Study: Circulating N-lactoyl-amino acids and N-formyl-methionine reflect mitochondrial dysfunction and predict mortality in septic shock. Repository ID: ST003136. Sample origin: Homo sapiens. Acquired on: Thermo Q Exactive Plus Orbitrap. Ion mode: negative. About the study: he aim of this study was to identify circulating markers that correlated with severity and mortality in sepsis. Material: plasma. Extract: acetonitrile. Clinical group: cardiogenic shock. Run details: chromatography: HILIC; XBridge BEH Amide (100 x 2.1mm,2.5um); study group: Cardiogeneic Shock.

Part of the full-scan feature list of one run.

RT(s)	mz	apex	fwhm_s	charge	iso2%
193	208.845	2.9e5	10	-	-
193	307.119	2.7e5	10	-	-
193	110.025	2.3e5	8	-	-
193	136.028	2.3e5	7	-	-
193	581.241	2.2e5	31	1	-
193	178.077	2.0e5	8	-	-
193	371.105	1.9e5	14	-	-
193	267.135	1.7e5	14	-	-
193	281.020	1.5e5	8	-	-
193	286.772	1.3e5	12	-	-
193	200.057	1.2e5	9	-	-
193	164.836	1.1e5	8	-	-
193	197.032	1.1e5	12	-	-
193	137.892	1.1e5	15	-	-
193	281.115	1.0e5	7	-	-
193	169.834	1.0e5	15	-	-
193	617.218	1.0e5	10	-	-
193	282.778	9.7e4	9	-	-
193	166.861	9.7e4	10	-	-
193	152.035	9.3e4	8	-	-
193	294.994	7.9e4	8	-	-
193	228.966	7.5e4	6	-	-
193	192.088	6.4e4	10	-	-
193	134.047	6.2e4	15	-	-
193	156.878	6.1e4	6	-	-
193	70.261	5.2e4	6	-	-
193	149.987	4.4e4	7	-	-
193	102.038	4.2e4	74	-	-
194	280.036	4.7e5	8	-	-
194	197.068	3.3e5	12	-	-
194	212.839	2.1e5	10	-	-
194	226.816	1.1e5	10	-	-
194	167.837	1.1e5	13	-	-
194	283.192	9.5e4	9	-	-
194	224.819	8.6e4	8	-	-
194	385.151	7.7e4	10	-	-
194	315.164	7.5e4	8	-	-
194	195.030	6.8e4	15	-	-
194	442.142	6.7e4	15	-	-
194	280.938	6.7e4	12	-	-
194	506.995	6.4e4	12	-	-
194	342.734	5.4e4	9	-	-
194	269.140	4.6e4	9	-	-
194	112.896	4.3e4	16	-	-
194	147.030	4.3e4	46	-	-
194	346.118	4.1e4	8	-	-
194	469.142	3.9e4	8	-	-
195	98.967	5.1e5	12	-	-
195	148.040	2.7e5	8	-	-
195	77.040	2.3e5	10	-	-
195	284.775	1.9e5	10	-	-
195	122.976	1.4e5	13	-	-
195	329.152	1.2e5	9	-	-
195	123.902	1.0e5	22	-	-
195	328.757	1.0e5	10	-	-
195	484.284	9.8e4	7	-	-
195	300.068	9.6e4	13	-	-
195	173.057	9.3e4	12	-	-
195	286.049	8.5e4	8	-	-
195	176.762	7.9e4	9	-	-
195	179.353	7.6e4	8	-	-
195	135.971	6.6e4	80	-	-
195	132.020	6.3e4	10	-	-
195	302.065	5.6e4	10	-	-
195	228.813	5.4e4	9	-	-
195	187.061	4.9e4	14	-	-
195	122.036	4.6e4	15	-	-
196	309.102	8.1e5	10	1	-
196	160.842	7.0e5	26	-	-
196	179.048	6.8e5	9	-	-
196	162.839	6.6e5	26	-	-
196	257.151	5.7e5	10	1	-
196	268.801	4.5e5	10	-	-
196	210.842	4.1e5	10	-	-
196	113.049	3.6e5	9	-	-
196	265.061	3.3e5	12	-	-
196	213.017	3.2e5	13	-	-
196	257.078	2.9e5	9	-	-
196	270.798	2.9e5	12	-	-
196	397.150	2.7e5	15	-	-
196	266.804	2.5e5	10	-	-
196	261.087	2.5e5	7	-	-
196	245.012	2.4e5	13	-	-
196	262.620	2.4e5	16	2	-
196	495.296	2.3e5	16	1	-
196	293.176	2.3e5	12	-	-
196	132.045	2.1e5	7	-	-
196	158.939	2.1e5	14	-	-
196	671.064	2.0e5	13	1	-
196	476.182	2.0e5	10	1	-
196	250.072	1.9e5	10	-	-
196	465.249	1.8e5	12	1	-
196	132.900	1.7e5	15	-	-
196	225.065	1.5e5	6	-	-
196	526.248	1.5e5	9	-	-
196	208.061	1.3e5	11	-	-
196	271.041	1.3e5	13	-	-
196	271.192	1.2e5	10	-	-
196	110.036	1.1e5	9	-	-
196	168.858	1.1e5	8	-	-
196	291.112	1.1e5	10	-	-
196	221.035	1.1e5	8	-	-
196	315.136	1.0e5	12	-	-
196	186.077	1.0e5	12	-	-
196	467.266	1.0e5	12	-	-
196	301.052	9.8e4	13	-	-
196	361.151	9.7e4	12	-	-
196	246.143	9.7e4	13	-	-
196	249.088	9.6e4	14	-	-
196	272.795	9.3e4	9	-	-
196	488.193	9.0e4	12	-	-
196	291.075	8.8e4	7	-	-
196	180.067	8.8e4	8	-	-
196	324.763	8.0e4	9	-	-
196	514.303	8.0e4	8	-	-
196	273.057	7.8e4	10	-	-
196	515.323	7.7e4	13	-	-
196	195.103	7.6e4	9	-	-
196	501.307	7.4e4	13	-	-
196	279.160	7.4e4	9	-	-
196	277.096	7.1e4	12	-	-
196	433.236	6.9e4	12	-	-
196	344.731	6.8e4	8	-	-
196	433.127	6.5e4	13	-	-
196	231.028	6.1e4	12	-	-
196	259.130	5.8e4	15	-	-
196	277.033	5.8e4	12	-	-
196	387.166	5.7e4	9	-	-
196	132.030	5.6e4	11	-	-
196	199.007	5.6e4	16	-	-
196	531.273	5.4e4	7	-	-
196	605.334	5.4e4	15	-	-
196	607.350	5.3e4	18	-	-
196	202.961	5.2e4	11	-	-
196	519.318	5.1e4	8	-	-
196	513.307	4.8e4	10	-	-
196	140.035	4.8e4	12	-	-
196	182.082	4.3e4	6	-	-
196	373.153	4.1e4	10	-	-
197	193.062	7.4e5	9	1	-
197	190.054	7.2e5	12	1	-
197	279.099	5.1e5	10	1	-
197	211.061	4.7e5	11	1	-
197	110.899	3.9e5	15	-	-
197	197.046	3.4e5	14	-	-
197	135.045	3.0e5	13	-	-
197	313.120	2.1e5	12	-	-
197	149.025	2.0e5	7	-	-
197	343.995	1.9e5	14	-	-
197	292.071	1.7e5	9	-	-
197	326.760	1.5e5	9	-	-
197	275.036	1.4e5	13	-	-
197	222.077	1.4e5	12	-	-
197	386.065	1.2e5	11	-	-
197	510.279	1.1e5	19	-	-
197	383.135	1.0e5	13	-	-
197	313.057	9.9e4	10	-	-
197	393.156	9.8e4	12	-	-
197	402.214	9.4e4	12	-	-
197	188.093	9.4e4	14	-	-
197	398.104	9.3e4	14	-	-
197	463.198	9.1e4	12	-	-
197	172.098	8.6e4	13	-	-
197	342.078	8.0e4	13	-	-
197	258.992	8.0e4	14	-	-
197	297.063	7.0e4	6	-	-
197	107.050	6.8e4	24	-	-
197	324.675	6.7e4	8	-	-
197	238.108	6.5e4	8	-	-
197	262.060	6.4e4	9	-	-
197	473.157	5.9e4	16	-	-
197	377.218	5.9e4	13	-	-
197	284.065	5.7e4	6	-	-
197	242.997	5.6e4	15	-	-
197	196.047	5.5e4	14	-	-
197	327.067	5.1e4	5	-	-
197	357.159	5.0e4	9	-	-
197	252.979	4.6e4	7	-	-
198	163.040	3.1e5	11	-	-
198	166.835	2.2e5	14	-	-
198	243.028	1.3e5	10	-	-
198	168.832	1.2e5	11	-	-
198	112.012	8.4e4	7	-	-
198	257.176	8.3e4	11	-	-
198	161.842	8.1e4	16	-	-
198	260.044	7.8e4	7	-	-
198	184.005	6.9e4	7	-	-
198	134.038	6.6e4	12	-	-
198	159.845	6.3e4	14	-	-
198	269.176	5.7e4	8	-	-
198	627.375	5.3e4	8	-	-
198	118.970	5.2e4	29	-	-
198	311.912	4.6e4	12	-	-
198	92.931	4.6e4	15	-	-
198	203.129	4.5e4	9	-	-
198	87.020	4.3e4	17	-	-
198	285.125	4.2e4	6	-	-
198	140.047	3.4e4	24	-	-
200	208.935	6.9e5	11	-	-
200	162.843	6.1e5	15	-	-
200	200.034	5.4e5	7	-	-
200	164.840	5.0e5	16	-	-
200	220.971	3.9e5	14	-	-
200	315.042	3.2e5	18	-	-
200	210.932	3.0e5	13	-	-
200	276.978	2.1e5	11	-	-
200	199.038	2.1e5	8	-	-
200	174.964	1.9e5	11	-	-
200	202.032	1.6e5	7	-	-
200	222.968	1.5e5	15	-	-
200	277.090	1.1e5	9	-	-
200	234.931	1.0e5	24	-	-
200	119.050	9.8e4	13	-	-
200	175.001	9.1e4	11	-	-
200	278.975	8.7e4	14	-	-
200	248.096	8.1e4	15	-	-
200	250.982	7.9e4	14	-	-
200	182.032	7.7e4	14	-	-
200	200.987	7.1e4	13	-	-
200	373.102	6.9e4	13	-	-
200	220.061	6.2e4	8	-	-
200	176.961	6.1e4	28	-	-
200	221.053	5.0e4	13	-	-
200	487.923	4.9e4	8	-	-
200	255.114	4.5e4	16	-	-
201	330.919	4.8e5	14	1	40
201	252.942	4.2e5	24	-	-
201	132.868	1.5e5	52	-	-
201	254.939	1.4e5	28	-	-
201	329.923	1.2e5	11	-	-
201	251.945	9.2e4	27	-	-
201	209.934	7.7e4	13	-	-
201	253.942	7.7e4	34	-	-
201	326.088	7.3e4	7	-	-
201	250.945	4.7e4	13	-	-
201	132.954	4.3e4	29	-	-
201	94.030	4.2e4	16	-	-
201	94.922	3.0e4	16	-	-
202	346.093	4.2e5	8	-	-
202	509.276	2.6e5	18	-	-
202	348.089	1.2e5	8	-	-
202	367.055	9.6e4	7	-	-
202	257.925	7.2e4	21	-	-
202	253.019	6.7e4	12	-	-
202	236.928	4.0e4	18	-	-
202	286.912	3.7e4	16	-	-
203	310.116	3.1e5	10	-	-
203	258.921	2.3e5	24	-	-
203	172.958	7.3e4	22	-	-
203	282.052	6.3e4	7	-	-
203	162.042	6.3e4	10	-	-
203	260.918	3.2e4	17	-	-
204	245.078	5.0e5	8	1	-
204	185.022	3.2e5	13	-	-
204	187.019	1.1e5	13	-	-
204	276.055	6.6e4	10	-	-
204	305.099	6.5e4	9	-	-
204	385.029	6.0e4	7	-	-
204	330.125	2.8e4	5	-	-
205	367.966	1.4e5	9	2	-
205	736.939	7.0e4	7	-	-
205	158.119	4.9e4	7	-	-
207	157.037	8.4e5	9	1	-
207	337.168	8.4e4	17	-	-
208	137.036	3.1e5	10	-	-
208	114.031	8.7e4	10	-	-
208	291.137	6.0e4	6	-	-
208	193.013	6.0e4	9	-	-
208	248.024	5.6e4	11	-	-
208	232.925	5.2e4	17	-	-
208	269.078	4.5e4	5	-	-
208	97.005	4.1e4	10	-	-
209	329.099	3.3e4	5	-	-
210	151.040	1.5e5	29	-	-
210	164.836	1.2e5	14	-	-
210	356.175	4.4e4	16	-	-
212	198.954	7.5e5	24	-	-
212	599.321	1.2e5	5	-	-
212	276.932	1.0e5	30	-	-
212	199.954	8.7e4	28	-	-
212	331.683	5.1e4	10	-	-
212	337.683	4.9e4	16	-	-
213	215.015	3.7e5	9	-	-
213	332.077	1.3e5	10	-	-
213	217.012	1.2e5	9	-	-
213	324.676	9.3e4	9	2	-
213	597.306	8.9e4	5	-	-
213	581.241	8.4e4	6	-	-
213	318.676	4.7e4	7	-	-
213	334.074	4.6e4	6	-	-
213	239.060	2.8e4	5	-	-
214	222.092	3.3e5	5	2	-
214	595.290	2.2e5	5	1	-
214	515.286	1.3e5	6	-	-
214	330.676	8.0e4	10	2	-
214	445.191	6.8e4	5	-	-
214	404.195	6.3e4	7	-	-
214	296.100	5.5e4	14	-	-
215	278.055	9.7e4	9	-	-
215	311.668	8.3e4	6	-	-
215	200.951	6.1e4	21	-	-
215	216.029	4.2e4	6	-	-
217	180.053	5.0e5	9	1	-
217	526.248	3.3e5	5	1	-
217	317.668	1.5e5	10	2	-
217	319.167	9.3e4	5	-	-
217	595.349	9.0e4	5	-	-
217	325.093	7.5e4	4	-	-
217	355.143	4.3e4	5	-	-
218	296.617	7.6e5	10	2	-
218	350.088	4.7e5	6	-	-
218	199.038	4.1e5	18	-	-
218	467.265	2.2e5	6	-	-
218	193.979	1.8e5	25	-	-
218	197.958	1.7e5	24	-	-
218	476.183	1.6e5	9	1	-
218	425.157	1.4e5	5	-	-
218	304.660	1.4e5	6	-	-
218	197.973	1.2e5	21	-	-
218	323.668	1.1e5	11	2	-
218	252.088	1.1e5	6	-	-
218	594.241	8.7e4	6	-	-
218	167.035	8.1e4	10	-	-
218	106.923	7.7e4	18	-	-
218	99.926	7.5e4	24	-	-
218	217.062	5.8e4	6	-	-
218	550.246	5.4e4	5	-	-
218	218.990	5.1e4	5	-	-
218	335.171	4.8e4	6	-	-
219	139.985	5.5e5	10	-	-
219	140.976	4.6e5	26	1	101
219	307.119	4.1e5	5	-	-
219	87.973	3.8e5	26	-	-
219	195.976	2.6e5	24	-	-
219	264.626	1.6e5	6	-	-
219	201.035	1.4e5	17	-	-
219	125.946	1.1e5	26	-	-
219	335.135	8.0e4	8	-	-
219	839.336	6.3e4	5	-	-
219	695.333	5.5e4	9	-	-
219	127.943	3.8e4	20	-	-
219	278.938	3.6e4	15	-	-
219	136.052	2.8e4	5	-	-
220	168.030	5.6e5	5	-	-
220	302.115	4.7e5	5	-	-
220	264.101	4.5e5	5	-	-
220	127.051	3.2e5	5	-	-
220	429.241	2.8e5	6	-	-
220	299.045	2.7e5	5	-	-
220	242.997	2.3e5	5	-	-
220	130.051	2.1e5	16	-	-
220	310.660	2.1e5	12	2	-
220	127.015	1.6e5	19	-	-
220	138.056	1.5e5	8	-	-
220	123.949	1.4e5	22	-	-
220	485.167	1.2e5	11	-	-
220	317.151	1.1e5	8	-	-
220	288.779	1.1e5	13	-	-
220	393.265	9.9e4	6	-	-
220	108.920	8.8e4	18	-	-
220	142.026	7.6e4	7	-	-
220	171.066	5.9e4	21	-	-
220	695.999	5.8e4	7	-	-
220	838.007	5.1e4	15	-	-
220	837.340	5.1e4	6	-	-
220	355.985	4.0e4	11	-	-
220	330.481	3.9e4	20	-	-
221	128.035	7.2e5	8	-	-
221	161.046	6.1e5	6	-	-
221	150.056	5.2e5	5	-	-
221	112.999	5.1e5	10	-	-
221	257.176	4.9e5	6	-	-
221	196.029	4.2e5	6	-	-
221	336.160	3.7e5	6	2	-
221	119.045	3.0e5	13	-	-
221	105.019	2.9e5	10	-	-
221	89.970	2.8e5	24	-	-
221	319.059	2.6e5	5	-	-
221	187.098	2.1e5	11	-	-
221	108.030	1.8e5	10	-	-
221	167.066	1.6e5	11	-	-
221	134.013	1.3e5	10	-	-
221	123.048	1.2e5	11	-	-
221	157.062	1.0e5	12	-	-
221	629.312	9.6e4	5	-	-
221	321.056	8.3e4	6	-	-
221	335.152	7.5e4	6	-	-
221	90.011	6.5e4	10	-	-
221	138.020	5.6e4	21	-	-
223	222.077	7.4e5	5	-	-
223	142.051	7.4e5	12	1	-
223	129.019	7.3e5	5	-	-
223	273.008	7.2e5	6	-	-
223	129.056	7.0e5	19	1	13
223	167.046	6.8e5	4	-	-
223	255.160	6.5e5	5	-	-
223	88.004	6.2e5	12	-	-
223	112.986	6.1e5	11	-	-
223	79.957	6.0e5	4	-	-
223	393.156	5.7e5	5	-	-
